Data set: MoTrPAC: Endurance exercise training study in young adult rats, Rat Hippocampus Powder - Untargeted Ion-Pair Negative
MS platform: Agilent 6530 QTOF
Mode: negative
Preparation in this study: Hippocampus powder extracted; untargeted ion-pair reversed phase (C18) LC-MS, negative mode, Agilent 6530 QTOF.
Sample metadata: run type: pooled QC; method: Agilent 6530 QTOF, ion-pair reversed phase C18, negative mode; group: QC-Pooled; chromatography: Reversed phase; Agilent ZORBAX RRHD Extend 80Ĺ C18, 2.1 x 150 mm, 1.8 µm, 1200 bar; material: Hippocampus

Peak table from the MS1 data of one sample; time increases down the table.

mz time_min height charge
528.069 2.30 1.2e3 -
424.137 2.31 2.6e3 -
452.083 2.31 2.6e3 -
534.084 2.31 2.0e3 -
529.177 2.31 1.5e3 -
687.160 2.31 1.3e3 -
611.175 2.31 1.3e3 -
524.161 2.31 1.1e3 -
288.078 2.31 1.1e3 -
623.132 2.33 2.3e3 -
625.134 2.33 9.8e2 -
518.246 2.35 4.4e3 1
441.154 2.35 3.0e3 -
594.230 2.35 3.0e3 -
612.202 2.35 2.6e3 -
447.173 2.35 2.6e3 -
671.322 2.35 2.3e3 -
459.126 2.35 2.0e3 -
647.183 2.35 1.9e3 -
694.207 2.35 1.8e3 -
645.169 2.35 1.5e3 -
688.184 2.35 1.5e3 -
747.308 2.35 1.3e3 -
653.201 2.35 1.3e3 -
620.216 2.35 1.3e3 -
689.295 2.35 1.2e3 -
753.325 2.35 1.2e3 -
359.150 2.36 4.2e3 -
512.227 2.36 3.7e3 -
523.156 2.36 3.5e3 -
442.263 2.36 3.2e3 -
600.249 2.36 3.2e3 -
289.184 2.36 3.0e3 -
583.300 2.36 2.8e3 -
714.245 2.36 2.5e3 1
448.195 2.36 2.4e3 -
567.191 2.36 2.3e3 -
530.198 2.36 2.2e3 -
595.339 2.36 2.0e3 -
676.233 2.36 1.9e3 -
